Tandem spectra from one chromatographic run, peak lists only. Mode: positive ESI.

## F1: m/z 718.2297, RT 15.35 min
mz_array: [184.1324, 355.1437, 356.2370, 357.1082, 371.2397, 373.2672, 429.2126, 430.1095, 431.2108, 435.3016, 446.9240, 668.7311, 669.3343, 683.2892]
intensity_array: [108, 220, 122, 133, 105, 157, 501, 456, 999, 195, 459, 503, 332, 621]

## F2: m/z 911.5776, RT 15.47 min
mz_array: [283.2403, 284.0937, 369.4025, 581.2665, 647.4778, 649.5121, 650.6874, 651.6305, 726.5620, 791.6755, 826.5065, 853.6840, 875.2172, 893.5067]
intensity_array: [187, 75, 174, 82, 73, 405, 360, 999, 84, 283, 644, 337, 76, 201]

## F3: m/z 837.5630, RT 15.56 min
mz_array: [479.5696, 577.5641, 650.5133, 651.8372, 652.6210, 653.2420, 709.6218, 736.2547, 776.6996, 777.6329, 778.8398, 791.4862, 819.5239, 820.5899]
intensity_array: [55, 65, 41, 192, 999, 47, 43, 42, 61, 52, 100, 37, 76, 60]

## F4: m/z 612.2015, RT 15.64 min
mz_array: [209.0041, 280.9860, 283.0698, 355.0605, 356.0513, 357.1012, 371.0389, 429.1078, 437.2079, 445.1714, 503.0910, 593.8348, 594.6122, 595.4106]
intensity_array: [37, 186, 22, 397, 43, 76, 999, 172, 21, 113, 244, 19, 64, 97]

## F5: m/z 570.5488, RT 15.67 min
mz_array: [121.0530, 123.0252, 135.1081, 137.1133, 149.0668, 163.1554, 207.1368, 225.1431, 254.2310, 271.2951, 272.2433, 328.2758, 496.5146, 570.5526]
intensity_array: [55, 64, 95, 44, 57, 34, 35, 450, 186, 64, 999, 128, 110, 74]

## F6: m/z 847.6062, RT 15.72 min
mz_array: [283.0576, 339.3975, 459.4114, 506.3118, 509.4011, 565.4237, 587.3452, 604.7493, 662.8463, 737.5359, 788.7522, 789.5256, 828.6323, 829.4536]
intensity_array: [462, 482, 862, 567, 999, 527, 713, 664, 756, 688, 751, 594, 673, 518]

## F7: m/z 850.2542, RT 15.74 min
mz_array: [149.0448, 167.0556, 184.0737, 221.0852, 223.0642, 225.0439, 239.0952, 281.0512, 285.0100, 299.0626, 341.0179, 355.0710, 359.0291, 429.0870]
intensity_array: [83, 59, 108, 54, 171, 109, 56, 115, 320, 384, 115, 999, 392, 99]

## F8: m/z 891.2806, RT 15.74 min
mz_array: [143.8978, 211.8054, 283.0201, 286.9912, 302.9680, 320.9672, 463.2196, 464.2266, 609.5253, 631.5100, 649.5164, 745.4767, 746.4791, 791.4692]
intensity_array: [56, 54, 999, 118, 252, 58, 211, 67, 132, 103, 95, 519, 615, 54]

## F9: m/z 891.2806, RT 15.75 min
mz_array: [282.9446, 302.9653, 303.9130, 608.3900, 609.5233, 631.4702, 649.5943, 744.8996, 745.5340, 746.5591, 753.1746, 792.8065, 809.5330, 816.6212]
intensity_array: [149, 88, 27, 23, 283, 551, 86, 40, 999, 437, 22, 46, 24, 31]

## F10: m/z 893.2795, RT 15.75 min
mz_array: [265.9897, 283.0627, 606.8784, 609.8779, 610.6900, 611.5646, 628.6333, 632.6659, 633.6212, 649.6469, 650.5882, 747.6360, 748.6548, 884.8134]
intensity_array: [200, 368, 117, 134, 577, 407, 139, 755, 250, 293, 260, 999, 176, 216]

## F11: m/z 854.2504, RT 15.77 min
mz_array: [184.0733, 265.0099, 283.0199, 284.0234, 285.0243, 570.5499, 571.5525, 572.5554, 593.5340, 594.5394, 611.5432]
intensity_array: [14, 17, 999, 200, 46, 50, 225, 38, 46, 10, 13]

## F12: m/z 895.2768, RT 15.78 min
mz_array: [282.9833, 325.0018, 569.9224, 611.6404, 612.7004, 621.3452, 635.4356, 651.5426, 748.5728, 749.5631, 810.5655, 835.5539, 836.5647, 886.7283]
intensity_array: [410, 128, 56, 55, 115, 73, 999, 53, 67, 88, 63, 208, 63, 99]

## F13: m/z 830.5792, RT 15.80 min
mz_array: [403.7007, 547.2262, 570.5251, 571.6846, 588.5026, 640.1163, 645.5817, 688.8195, 743.4838, 744.4055, 745.6020, 771.6301, 811.8342, 812.5928]
intensity_array: [59, 49, 217, 177, 60, 52, 98, 52, 999, 140, 59, 84, 144, 225]

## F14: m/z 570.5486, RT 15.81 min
mz_array: [121.1002, 123.0208, 135.0309, 137.0797, 148.9980, 151.1275, 153.0439, 207.2152, 225.1199, 254.2309, 271.2860, 272.2741, 328.3750, 496.5468]
intensity_array: [59, 45, 92, 34, 60, 41, 45, 42, 440, 205, 66, 999, 140, 95]

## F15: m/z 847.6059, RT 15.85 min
mz_array: [222.0868, 283.1060, 284.1081, 284.9941, 505.4009, 506.3127, 565.4316, 587.6676, 648.6028, 662.8342, 746.4429, 788.0228, 789.3364, 829.1279]
intensity_array: [457, 443, 325, 345, 442, 273, 335, 309, 566, 432, 287, 388, 999, 518]

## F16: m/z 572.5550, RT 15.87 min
mz_array: [121.0232, 135.0284, 136.0342, 225.1497, 226.1915, 254.2542, 255.2762, 272.2870, 273.2900, 274.2754, 328.3920, 329.3230, 497.5574, 498.5545]
intensity_array: [90, 121, 76, 487, 401, 183, 243, 873, 999, 309, 114, 137, 170, 141]

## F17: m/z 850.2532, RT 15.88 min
mz_array: [149.0454, 167.0558, 221.0841, 223.0643, 225.0440, 281.0511, 285.0106, 299.0627, 341.0161, 355.0708, 359.0292, 371.1009, 415.0379, 429.0898]
intensity_array: [129, 91, 59, 168, 80, 105, 315, 319, 97, 999, 383, 67, 57, 105]

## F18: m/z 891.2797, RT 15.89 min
mz_array: [128.0268, 173.0236, 237.2823, 263.3175, 265.0103, 283.0197, 302.9633, 429.1588, 462.9824, 506.1053, 609.5261, 631.5101, 745.4841, 747.6996]
intensity_array: [35, 38, 33, 40, 70, 999, 89, 33, 36, 39, 128, 127, 42, 36]

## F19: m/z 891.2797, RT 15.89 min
mz_array: [283.1324, 303.0081, 303.9969, 592.4362, 609.5764, 631.6145, 649.6370, 714.6342, 728.6718, 745.6026, 746.5984, 786.6908, 802.4379, 816.8129]
intensity_array: [374, 106, 53, 44, 818, 999, 247, 41, 65, 314, 94, 38, 52, 34]

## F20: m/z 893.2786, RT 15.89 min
mz_array: [266.0535, 283.1118, 341.3849, 609.4474, 610.5220, 611.6976, 627.6447, 628.6650, 631.5253, 632.5731, 633.6575, 649.7385, 650.6553, 819.2997]
intensity_array: [591, 456, 176, 457, 999, 168, 301, 599, 330, 696, 470, 189, 309, 219]

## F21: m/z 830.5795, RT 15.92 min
mz_array: [266.0338, 541.1127, 570.6422, 623.5110, 645.7413, 647.7167, 687.1166, 732.8309, 743.4572, 744.4738, 771.8862, 772.6091, 812.5941, 813.6479]
intensity_array: [195, 138, 793, 161, 116, 118, 111, 153, 999, 260, 154, 387, 555, 204]

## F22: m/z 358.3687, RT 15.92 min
mz_array: [87.0553, 106.1074, 117.0978, 128.1670, 241.2364, 270.0439, 271.1672, 286.2328, 300.3701, 302.1383, 326.1901, 341.3714]
intensity_array: [30, 57, 47, 93, 61, 319, 40, 20, 38, 51, 67, 999]

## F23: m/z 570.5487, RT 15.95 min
mz_array: [121.0405, 123.1323, 125.1124, 135.0420, 137.1341, 149.0532, 151.1252, 163.1277, 167.1991, 207.2499, 225.1911, 254.2997, 272.3106, 328.3120]
intensity_array: [65, 51, 22, 86, 63, 43, 22, 33, 23, 24, 492, 186, 999, 84]

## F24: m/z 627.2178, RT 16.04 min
mz_array: [201.2406, 267.3010, 281.0569, 282.1091, 339.3146, 340.3680, 341.3203, 342.3303, 343.3611, 345.3978, 430.1221, 446.1502, 518.9979, 520.1393]
intensity_array: [44, 46, 113, 77, 66, 101, 999, 901, 115, 78, 54, 66, 102, 368]

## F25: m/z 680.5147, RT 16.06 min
mz_array: [125.0003, 184.0533, 184.0739, 185.0775, 186.0783]
intensity_array: [13, 18, 999, 276, 141]

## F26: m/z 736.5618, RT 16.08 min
mz_array: [184.0427, 255.2693, 311.0927, 339.3811, 340.3624, 551.5700, 570.5801, 595.4709, 676.6368, 677.7942, 678.5545, 693.1643, 718.5840, 719.5930]
intensity_array: [24, 21, 26, 31, 34, 30, 27, 999, 29, 23, 164, 42, 120, 28]

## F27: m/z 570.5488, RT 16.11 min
mz_array: [121.1077, 123.0672, 135.0833, 137.1243, 149.1435, 151.0405, 158.1352, 207.1087, 225.1203, 254.2537, 272.2535, 283.2572, 328.2957, 514.5662]
intensity_array: [48, 62, 102, 50, 55, 48, 50, 51, 472, 230, 999, 29, 105, 32]

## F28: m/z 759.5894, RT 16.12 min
mz_array: [184.0689, 281.1346, 399.4365, 429.1408, 571.6179, 572.6063, 573.7079, 574.5218, 618.6759, 697.6387, 700.7099, 701.5651, 709.5259, 741.7075]
intensity_array: [24, 23, 52, 26, 35, 89, 43, 158, 49, 84, 111, 999, 26, 42]

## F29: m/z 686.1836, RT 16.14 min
mz_array: [91.0576, 149.0454, 223.0644, 225.0437, 281.0520, 285.0107, 297.0837, 299.0627, 341.0189, 355.0710, 359.0297, 371.1019, 373.0814, 429.0903]
intensity_array: [41, 38, 609, 139, 197, 233, 60, 534, 48, 999, 172, 76, 30, 166]

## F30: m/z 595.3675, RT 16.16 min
mz_array: [235.1528, 313.1582, 340.4179, 386.2117, 395.4226, 396.3061, 457.8640, 459.9519, 503.5924, 536.2634, 537.2172, 576.5675, 577.4891, 578.4059]
intensity_array: [400, 310, 514, 421, 335, 540, 289, 417, 345, 320, 355, 464, 999, 340]

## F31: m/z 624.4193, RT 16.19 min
mz_array: [156.8662, 221.2112, 249.1804, 312.9063, 439.4384, 517.0251, 536.2954, 537.4385, 540.7142, 568.4647, 578.5723, 605.6458, 606.5932, 607.4740]
intensity_array: [38, 29, 30, 64, 30, 32, 77, 999, 67, 44, 33, 45, 124, 29]

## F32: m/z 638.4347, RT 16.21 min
mz_array: [102.1279, 133.0863, 146.9822, 474.4641, 492.4780, 514.4604]
intensity_array: [999, 12, 113, 13, 10, 406]

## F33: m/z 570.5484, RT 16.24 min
mz_array: [121.0816, 123.0730, 125.1494, 135.1165, 137.1411, 149.1268, 158.1761, 163.1405, 207.2307, 225.1878, 254.2908, 272.3366, 328.4006, 514.6192]
intensity_array: [60, 69, 26, 102, 49, 66, 42, 42, 27, 536, 210, 999, 134, 31]

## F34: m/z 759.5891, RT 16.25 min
mz_array: [177.0099, 282.0726, 475.5208, 502.5305, 572.6897, 573.7886, 574.6692, 592.6131, 618.6001, 666.9704, 697.8255, 701.5792, 702.6163, 759.5891]
intensity_array: [185, 198, 237, 267, 351, 154, 387, 177, 147, 521, 273, 999, 157, 149]

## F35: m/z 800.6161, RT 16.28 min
mz_array: [231.1154, 459.3855, 460.3126, 461.3615, 511.2211, 570.6817, 617.5944, 646.5778, 712.5867, 713.6100, 739.8824, 740.6301, 741.5661, 781.7120]
intensity_array: [169, 136, 235, 168, 95, 165, 96, 77, 999, 881, 51, 124, 632, 50]

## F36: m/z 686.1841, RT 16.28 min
mz_array: [91.0577, 167.0561, 184.0737, 223.0641, 225.0435, 281.0515, 285.0102, 297.0831, 299.0627, 341.0193, 355.0707, 359.0294, 429.0867, 483.0800]
intensity_array: [64, 49, 57, 605, 188, 294, 197, 50, 610, 72, 999, 177, 119, 42]

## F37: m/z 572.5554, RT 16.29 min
mz_array: [135.1609, 137.1721, 149.1929, 225.2403, 226.2102, 254.2935, 255.3027, 272.2892, 273.2985, 274.3061, 328.3501, 329.3875, 497.5819, 498.6601]
intensity_array: [111, 96, 80, 425, 423, 192, 280, 870, 999, 284, 110, 139, 158, 115]

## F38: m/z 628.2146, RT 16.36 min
mz_array: [265.2629, 339.3293, 345.3798, 355.0261, 356.0569, 357.0511, 371.0610, 372.0946, 373.0636, 431.1335, 445.2032, 446.0915, 447.0746, 521.1710]
intensity_array: [101, 173, 139, 198, 122, 382, 588, 418, 999, 157, 132, 152, 579, 177]

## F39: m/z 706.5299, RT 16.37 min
mz_array: [184.0741, 185.0777, 186.0785, 706.5383]
intensity_array: [999, 284, 122, 12]

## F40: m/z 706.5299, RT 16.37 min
mz_array: [184.0211, 185.0200, 186.0123]
intensity_array: [999, 300, 121]

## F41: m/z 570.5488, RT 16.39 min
mz_array: [123.1252, 135.0798, 137.1305, 149.0746, 151.1170, 163.2044, 172.2175, 207.1790, 225.1168, 254.2496, 272.2550, 328.2964, 496.5837, 570.5570]
intensity_array: [60, 87, 45, 53, 38, 36, 41, 48, 449, 209, 999, 135, 125, 59]

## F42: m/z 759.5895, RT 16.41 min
mz_array: [433.2885, 572.5834, 574.4930, 576.6469, 578.8187, 618.5640, 635.4667, 667.7142, 700.4075, 701.6577, 704.6508, 716.5445, 742.0022, 750.6315]
intensity_array: [529, 528, 602, 533, 558, 999, 603, 501, 780, 547, 550, 575, 814, 424]

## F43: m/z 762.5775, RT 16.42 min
mz_array: [184.0740, 198.7990, 214.0948, 282.9424, 360.1540, 400.8542, 467.5386, 499.1134, 508.2915, 529.9965, 545.3096, 550.3315, 594.3607, 637.4899]
intensity_array: [999, 48, 79, 48, 46, 50, 48, 50, 49, 68, 47, 85, 56, 51]

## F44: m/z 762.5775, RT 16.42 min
mz_array: [184.0094, 450.3361, 452.5443, 476.3556, 479.5329, 550.4160, 563.6340, 576.5523, 577.6016, 579.5491, 621.5335, 703.9705, 704.6260, 712.2649]
intensity_array: [314, 64, 77, 123, 62, 188, 374, 73, 689, 64, 863, 243, 999, 72]

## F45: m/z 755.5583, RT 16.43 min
mz_array: [111.1178, 123.1173, 184.0740, 185.0777, 207.0546, 225.2228, 272.2990, 299.2612, 324.0157, 359.3298, 498.9575, 534.7081, 570.5490, 726.7561]
intensity_array: [35, 22, 999, 173, 51, 53, 40, 30, 34, 49, 21, 21, 752, 22]

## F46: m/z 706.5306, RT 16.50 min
mz_array: [184.0194, 185.0081, 186.0164]
intensity_array: [999, 322, 124]

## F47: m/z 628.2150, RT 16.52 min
mz_array: [265.2435, 289.2747, 339.2830, 340.2359, 345.2769, 355.1457, 357.0923, 371.1377, 372.3676, 373.0864, 445.1423, 446.1523, 447.2183, 610.4964]
intensity_array: [171, 134, 999, 181, 455, 143, 117, 505, 239, 777, 151, 176, 302, 119]

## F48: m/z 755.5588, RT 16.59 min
mz_array: [95.0863, 109.1020, 120.9668, 173.0760, 184.0739, 185.0775, 222.0145, 225.2221, 272.2990, 324.0186, 551.3529, 570.5494, 635.8071, 645.8553]
intensity_array: [19, 12, 16, 11, 999, 165, 79, 25, 22, 19, 12, 307, 11, 13]

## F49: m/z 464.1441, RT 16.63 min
mz_array: [210.2221, 222.2223, 236.2385, 240.2330, 242.2483, 343.0167, 361.0278, 431.0890, 434.4381, 446.4341]
intensity_array: [112, 999, 14, 182, 23, 14, 52, 30, 16, 23]

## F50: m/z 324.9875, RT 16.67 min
mz_array: [83.0324, 97.0985, 120.9936, 123.0372, 182.2040, 192.1431, 273.2651, 282.9730, 293.3055, 306.3308, 307.2912, 308.3395, 311.1213]
intensity_array: [69, 49, 80, 34, 76, 83, 180, 358, 43, 339, 999, 870, 18]

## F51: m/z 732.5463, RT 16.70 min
mz_array: [184.0013, 185.0044, 185.9955, 495.3921]
intensity_array: [999, 254, 108, 15]

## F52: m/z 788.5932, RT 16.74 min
mz_array: [184.0710, 184.9895, 521.2181, 577.6041, 602.7347, 603.6701, 647.5696, 729.5625, 730.5331, 731.1563, 745.7161, 769.8470, 770.6939, 771.5955]
intensity_array: [249, 40, 44, 68, 76, 455, 335, 161, 999, 51, 53, 108, 136, 139]

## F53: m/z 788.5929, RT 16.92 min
mz_array: [96.1260, 129.9109, 131.0501, 178.8256, 184.0740, 184.9530, 214.1477, 233.2091, 260.9789, 347.1424, 371.4363, 723.2028, 752.8292, 778.8407]
intensity_array: [54, 53, 53, 60, 999, 63, 57, 51, 92, 69, 56, 60, 57, 56]

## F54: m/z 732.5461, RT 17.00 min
mz_array: [184.0338, 185.0352, 186.0578]
intensity_array: [999, 264, 117]

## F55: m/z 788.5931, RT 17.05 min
mz_array: [100.0237, 184.0738, 260.0027, 350.8525, 391.3325, 409.9339, 455.2590, 603.5335, 640.1385, 647.5001, 685.5922, 698.1824, 699.1861, 727.0814]
intensity_array: [25, 999, 28, 27, 25, 27, 28, 30, 25, 49, 29, 99, 58, 26]

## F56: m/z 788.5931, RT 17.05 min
mz_array: [184.1335, 367.1774, 443.3179, 577.5610, 589.5759, 603.5710, 647.5762, 699.0101, 712.7617, 729.6682, 730.6141, 732.4271, 770.5417, 771.5986]
intensity_array: [124, 43, 48, 48, 31, 315, 242, 44, 45, 60, 999, 50, 161, 87]

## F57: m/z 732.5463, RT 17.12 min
mz_array: [184.0375, 185.0193, 186.0292, 482.3557, 495.3631, 496.4501]
intensity_array: [999, 291, 125, 22, 10, 11]

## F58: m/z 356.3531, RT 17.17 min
mz_array: [88.0826, 117.9294, 206.0165, 208.2589, 245.0171, 268.0508, 286.1730, 314.3786, 339.4194]
intensity_array: [467, 359, 349, 592, 254, 603, 54, 999, 950]

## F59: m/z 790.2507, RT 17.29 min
mz_array: [184.1285, 281.0840, 341.0196, 355.1351, 371.0893, 429.1166, 445.1578, 503.1180, 603.6271, 604.6358, 605.5892, 740.4274, 741.1663, 755.2746]
intensity_array: [151, 439, 119, 284, 246, 556, 214, 999, 118, 762, 392, 152, 412, 338]

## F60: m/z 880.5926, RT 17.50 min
mz_array: [133.8212, 184.0736, 229.2903, 262.1241, 293.7897, 324.0155, 363.8122, 465.2400, 509.2072, 658.3738, 736.2236, 793.4775, 813.2779]
intensity_array: [41, 180, 35, 41, 39, 58, 40, 88, 115, 36, 42, 999, 40]

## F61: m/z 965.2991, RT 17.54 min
mz_array: [312.9158, 356.1488, 627.4423, 653.3004, 679.4763, 680.3589, 681.2416, 823.4706, 904.8929, 905.6022, 907.5596, 946.8018, 947.8553, 948.9189]
intensity_array: [71, 19, 62, 16, 89, 35, 64, 95, 85, 132, 999, 100, 76, 124]

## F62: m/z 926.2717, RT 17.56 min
mz_array: [222.1377, 354.3367, 355.2563, 669.3599, 806.6860, 890.3498, 891.1985]
intensity_array: [51, 107, 473, 123, 954, 999, 516]

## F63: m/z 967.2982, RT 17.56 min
mz_array: [453.2596, 550.7203, 717.7079, 822.6491, 859.6927, 907.6309]
intensity_array: [220, 436, 49, 94, 54, 999]

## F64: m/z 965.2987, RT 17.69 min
mz_array: [485.3782, 665.4493, 669.3464, 684.3338, 697.0823, 755.2677, 859.4932, 880.3741, 905.5500, 906.7274, 907.5980, 910.5154, 947.7076, 949.1498]
intensity_array: [66, 141, 97, 73, 70, 137, 191, 90, 505, 83, 999, 92, 192, 104]

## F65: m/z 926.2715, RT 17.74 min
mz_array: [274.2496, 283.0279, 461.5324, 562.2345, 665.6514, 764.8010, 773.6866, 779.7565, 806.2965, 806.9208, 839.5330, 868.6269, 882.2019, 908.0017]
intensity_array: [555, 639, 353, 411, 999, 427, 334, 567, 502, 365, 312, 505, 319, 596]

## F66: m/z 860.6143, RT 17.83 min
mz_array: [95.0857, 110.0215, 120.9666, 184.0737, 207.9990, 209.0030, 252.2695, 264.2698, 283.0202, 518.4966, 603.5417, 653.5514, 674.5231, 675.5329]
intensity_array: [21, 45, 174, 28, 999, 23, 23, 75, 61, 23, 29, 197, 26, 187]

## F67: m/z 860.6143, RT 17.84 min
mz_array: [207.9744, 258.0362, 518.4713, 536.5575, 603.5508, 652.5989, 653.6208, 674.5827, 675.5875, 762.6382, 772.5925, 773.5393, 778.5303, 801.6859]
intensity_array: [352, 118, 194, 164, 194, 103, 410, 323, 999, 164, 238, 826, 143, 140]

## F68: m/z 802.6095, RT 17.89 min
mz_array: [184.0611, 455.2897, 463.3481, 521.3479, 603.5702, 617.6108, 619.5102, 682.3400, 715.5286, 742.5879, 743.4610, 744.5921, 759.5707, 784.5962]
intensity_array: [46, 36, 77, 33, 999, 59, 187, 29, 55, 98, 933, 409, 95, 48]

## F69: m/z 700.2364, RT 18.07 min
mz_array: [266.9483, 281.0285, 341.0950, 355.0272, 362.3133, 369.0934, 371.0485, 429.1662, 503.1502, 519.0668, 593.1454, 640.5723, 641.4698, 656.5034]
intensity_array: [62, 29, 25, 628, 110, 65, 999, 38, 28, 176, 129, 35, 42, 35]

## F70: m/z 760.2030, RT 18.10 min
mz_array: [91.0575, 184.0738, 185.0774, 186.0783, 223.0642, 225.0434, 281.0516, 285.0103, 299.0625, 355.0707, 359.0292, 371.1017, 429.0894, 619.4707]
intensity_array: [53, 565, 103, 60, 506, 140, 189, 274, 550, 999, 162, 60, 120, 98]

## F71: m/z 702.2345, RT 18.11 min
mz_array: [184.0890, 221.1297, 355.0937, 356.1449, 357.1050, 369.0774, 371.1823, 372.1119, 373.1100, 521.0530, 595.1058, 644.0622, 684.5750, 685.5626]
intensity_array: [288, 125, 520, 316, 462, 171, 999, 430, 990, 230, 308, 136, 386, 104]

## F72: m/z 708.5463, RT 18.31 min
mz_array: [125.0000, 184.0534, 184.0739, 185.0775, 186.0783]
intensity_array: [10, 26, 999, 268, 112]

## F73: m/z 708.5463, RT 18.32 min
mz_array: [184.0709, 185.0656, 186.0592]
intensity_array: [999, 295, 115]

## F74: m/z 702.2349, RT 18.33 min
mz_array: [184.0736, 207.0823, 225.0414, 257.0980, 260.7389, 279.8406, 355.0710, 356.0744, 357.0678, 431.0823, 561.4862, 614.9749, 629.9259, 630.7087]
intensity_array: [999, 41, 45, 41, 42, 45, 110, 49, 147, 63, 217, 43, 41, 42]

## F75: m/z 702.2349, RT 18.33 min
mz_array: [184.1049, 223.1032, 355.1451, 356.1868, 357.1489, 371.0905, 372.0981, 373.1361, 431.1520, 445.0352, 446.1407, 447.0774, 521.3036, 561.4848]
intensity_array: [111, 48, 116, 44, 115, 168, 87, 154, 62, 121, 106, 224, 61, 999]

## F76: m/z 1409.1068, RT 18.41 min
mz_array: [685.6669, 703.5962, 704.7714, 706.5562, 717.6351, 720.5618, 809.7186, 830.6462, 886.6243, 888.0625, 889.5942]
intensity_array: [25, 595, 16, 787, 32, 86, 12, 14, 23, 34, 999]

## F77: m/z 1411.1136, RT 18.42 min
mz_array: [703.5894, 704.6752, 705.6805, 706.6197, 707.6128, 708.5520, 720.7139, 721.6230, 722.6889, 887.7520, 888.9552, 889.8389, 890.6979, 891.6675]
intensity_array: [478, 667, 350, 532, 771, 312, 43, 64, 51, 41, 78, 625, 999, 632]

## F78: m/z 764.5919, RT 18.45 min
mz_array: [184.0148, 480.4708, 524.4746, 578.6429, 579.5590, 622.7526, 623.5154, 624.3165, 705.6287, 706.5842, 734.0384, 734.7672, 746.5992]
intensity_array: [999, 32, 74, 13, 77, 30, 540, 27, 10, 186, 40, 10, 53]

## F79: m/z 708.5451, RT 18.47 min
mz_array: [125.0003, 184.0739, 184.0943, 185.0775, 186.0782]
intensity_array: [11, 999, 30, 277, 137]

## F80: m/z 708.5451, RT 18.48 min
mz_array: [184.0700, 185.0591, 186.0729]
intensity_array: [999, 336, 137]

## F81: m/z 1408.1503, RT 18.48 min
mz_array: [686.7887, 687.6317, 702.3528, 703.5920, 704.6041, 705.6254, 717.6268, 718.5927, 719.6590, 807.7494, 885.9290, 886.8519, 887.6564, 888.7327]
intensity_array: [14, 17, 22, 595, 999, 498, 15, 13, 11, 13, 101, 252, 634, 408]

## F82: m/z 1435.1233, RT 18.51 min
mz_array: [685.6880, 703.5455, 717.4316, 728.8129, 729.7180, 731.2748, 732.5839, 746.6594, 856.6351, 886.8169, 914.0842, 915.5686]
intensity_array: [22, 603, 30, 16, 12, 18, 870, 89, 21, 13, 23, 999]

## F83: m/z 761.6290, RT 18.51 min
mz_array: [184.0416, 355.2991, 371.2064, 390.8987, 523.2880, 576.5940, 577.6644, 620.7913, 654.2215, 681.4982, 702.5604, 718.8036, 719.5975, 743.5757]
intensity_array: [947, 473, 290, 224, 456, 999, 380, 435, 374, 216, 558, 317, 403, 269]

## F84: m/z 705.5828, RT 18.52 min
mz_array: [104.1067, 124.9999, 184.0738, 185.0774, 186.0783]
intensity_array: [12, 14, 999, 291, 123]

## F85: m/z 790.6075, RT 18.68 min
mz_array: [184.0907, 524.4641, 591.7098, 605.6664, 617.7295, 649.6540, 732.6182, 733.2531]
intensity_array: [494, 62, 23, 126, 14, 170, 999, 27]

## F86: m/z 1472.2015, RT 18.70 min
mz_array: [721.4963, 732.5752, 733.5922, 734.5750, 737.7827, 738.6871, 739.6228, 740.6383, 746.6134, 747.5754, 914.9890, 915.7817, 916.7150, 917.6443]
intensity_array: [47, 458, 777, 371, 57, 362, 686, 351, 62, 111, 97, 542, 999, 696]

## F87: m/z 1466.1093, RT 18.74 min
mz_array: [731.3008, 732.5556, 733.5802, 734.5622, 746.5178, 747.5916, 748.5784, 818.7372, 857.6654, 915.5819, 916.6984, 917.6603, 1406.3400, 1407.1355]
intensity_array: [10, 563, 999, 583, 74, 156, 93, 21, 15, 28, 64, 47, 22, 39]

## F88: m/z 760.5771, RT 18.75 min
mz_array: [125.0001, 146.9822, 184.0497, 184.0739, 184.1029, 185.0775, 186.0782, 577.5649, 701.5576]
intensity_array: [11, 18, 11, 999, 10, 223, 82, 222, 304]

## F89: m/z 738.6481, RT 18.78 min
mz_array: [184.0748, 185.1746, 721.6678]
intensity_array: [999, 144, 186]

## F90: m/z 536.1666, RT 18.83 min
mz_array: [91.0577, 149.0454, 167.0560, 221.0852, 223.0644, 225.0439, 239.0959, 281.0520, 299.0628, 341.0189, 344.9775, 359.0296, 415.0381, 503.1087]
intensity_array: [35, 363, 214, 80, 92, 32, 75, 344, 999, 49, 177, 160, 422, 29]

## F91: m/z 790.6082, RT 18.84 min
mz_array: [184.1092, 591.6685, 604.7488, 605.6382, 649.5879, 650.4947, 730.7454, 731.6274, 732.6075, 747.6268]
intensity_array: [75, 11, 19, 151, 999, 11, 17, 25, 155, 15]

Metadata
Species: Homo sapiens
Instrument: LTQ Orbitrap Velos
Study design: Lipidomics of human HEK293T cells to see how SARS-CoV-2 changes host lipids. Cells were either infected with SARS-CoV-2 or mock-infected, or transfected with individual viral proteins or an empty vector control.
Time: 48 h
Strain: HEK293T
Treatment: GFP plasmid
Material: cells
Project: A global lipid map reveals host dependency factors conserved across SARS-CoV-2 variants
